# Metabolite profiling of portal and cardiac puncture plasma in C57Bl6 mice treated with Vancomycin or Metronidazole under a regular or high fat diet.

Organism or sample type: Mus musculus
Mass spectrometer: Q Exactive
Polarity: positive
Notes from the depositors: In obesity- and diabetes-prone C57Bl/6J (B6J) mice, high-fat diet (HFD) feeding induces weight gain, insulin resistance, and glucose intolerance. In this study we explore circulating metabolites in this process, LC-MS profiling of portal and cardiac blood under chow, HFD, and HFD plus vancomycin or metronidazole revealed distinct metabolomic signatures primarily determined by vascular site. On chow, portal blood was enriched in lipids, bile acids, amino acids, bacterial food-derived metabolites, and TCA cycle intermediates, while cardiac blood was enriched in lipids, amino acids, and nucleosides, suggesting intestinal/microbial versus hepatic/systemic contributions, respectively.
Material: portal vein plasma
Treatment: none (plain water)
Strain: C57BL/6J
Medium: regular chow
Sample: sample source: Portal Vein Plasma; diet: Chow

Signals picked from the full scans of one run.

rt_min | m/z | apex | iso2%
3.24 | 76.272 | 9.3e5 | -
3.24 | 76.384 | 3.4e5 | -
3.24 | 270.187 | 3.0e5 | -
3.25 | 668.453 | 5.3e5 | 11
3.25 | 223.152 | 1.8e6 | -
3.26 | 291.168 | 3.1e6 | -
3.27 | 74.096 | 6.2e5 | -
3.29 | 124.086 | 2.1e6 | -
3.29 | 292.171 | 5.4e5 | -
3.30 | 144.981 | 9.6e5 | -
3.30 | 146.979 | 5.7e5 | -
3.30 | 131.533 | 3.6e5 | -
3.30 | 111.020 | 2.2e5 | -
3.32 | 124.086 | 3.4e6 | -
3.34 | 74.351 | 3.1e5 | -
3.35 | 618.177 | 1.0e6 | -
3.35 | 614.176 | 7.4e5 | -
3.36 | 632.166 | 2.2e6 | -
3.36 | 657.198 | 3.9e5 | -
3.37 | 199.143 | 1.1e6 | -
3.38 | 652.148 | 1.6e6 | -
3.38 | 684.138 | 4.7e5 | -
3.38 | 686.171 | 4.5e5 | -
3.38 | 615.179 | 3.0e5 | -
3.38 | 665.164 | 2.9e5 | -
3.38 | 634.173 | 2.5e5 | -
3.38 | 619.158 | 2.2e5 | -
3.38 | 667.179 | 6.2e5 | -
3.39 | 700.132 | 4.6e5 | -
3.39 | 611.245 | 3.2e5 | -
3.39 | 654.126 | 3.4e5 | -
3.41 | 542.387 | 4.7e5 | -
3.41 | 654.149 | 4.3e5 | -
3.41 | 114.091 | 3.3e5 | -
3.41 | 668.142 | 2.0e6 | -
3.41 | 685.168 | 1.1e6 | -
3.41 | 670.140 | 5.6e5 | 5
3.41 | 631.157 | 4.8e5 | -
3.41 | 774.213 | 4.8e5 | -
3.41 | 687.166 | 3.9e5 | -
3.41 | 651.138 | 2.6e5 | -
3.42 | 231.115 | 6.9e5 | -
3.43 | 165.111 | 1.3e6 | -
3.43 | 147.101 | 2.1e5 | -
3.43 | 114.091 | 3.9e5 | -
3.43 | 74.060 | 2.4e5 | -
3.44 | 116.045 | 5.4e5 | -
3.45 | 667.135 | 1.7e6 | -
3.45 | 74.096 | 5.8e5 | -
3.45 | 697.205 | 4.0e5 | 36
3.45 | 182.138 | 3.4e5 | -
3.46 | 669.130 | 4.2e5 | -
3.46 | 666.126 | 3.9e5 | -
3.49 | 124.086 | 2.5e6 | -
3.49 | 703.134 | 3.8e5 | -
3.50 | 705.131 | 2.2e5 | 24
3.51 | 208.063 | 7.6e5 | -
3.51 | 650.131 | 2.8e5 | -
3.53 | 132.065 | 2.3e5 | -
3.54 | 267.132 | 2.7e5 | -
3.55 | 114.054 | 2.6e5 | -
3.58 | 211.188 | 1.0e6 | -
3.58 | 239.138 | 2.2e5 | -
3.60 | 160.054 | 4.1e5 | -
3.60 | 131.056 | 2.4e5 | -
3.61 | 121.067 | 3.9e5 | -
3.61 | 231.071 | 1.1e6 | -
3.61 | 188.066 | 6.7e5 | -
3.61 | 270.168 | 3.4e5 | -
3.62 | 514.356 | 6.8e5 | -
3.62 | 100.075 | 4.8e5 | -
3.62 | 298.220 | 2.2e5 | -
3.62 | 281.194 | 5.5e5 | -
3.62 | 131.056 | 2.4e5 | -
3.63 | 176.037 | 2.4e6 | -
3.63 | 181.032 | 4.3e5 | -
3.63 | 156.039 | 2.2e5 | -
3.64 | 254.100 | 2.3e5 | -
3.64 | 116.045 | 2.2e6 | -
3.67 | 86.096 | 2.3e5 | -
3.67 | 176.037 | 3.2e6 | -
3.68 | 222.024 | 4.3e5 | -
3.69 | 241.038 | 2.4e5 | -
3.69 | 130.049 | 8.4e5 | -
3.69 | 79.021 | 4.1e5 | -
3.69 | 123.050 | 3.8e5 | -
3.69 | 129.065 | 1.3e6 | -
3.70 | 369.349 | 2.3e5 | -
3.70 | 153.054 | 7.2e5 | -
3.70 | 256.029 | 3.1e5 | -
3.70 | 529.357 | 2.7e5 | -
3.70 | 670.505 | 2.2e5 | -
3.71 | 240.034 | 3.3e6 | -
3.71 | 134.026 | 1.0e6 | -
3.71 | 247.091 | 9.3e5 | -
3.71 | 436.157 | 7.3e5 | -
3.71 | 162.021 | 4.7e5 | -
3.71 | 242.030 | 3.3e5 | -
3.71 | 180.064 | 3.3e5 | -
3.71 | 209.117 | 3.1e5 | -
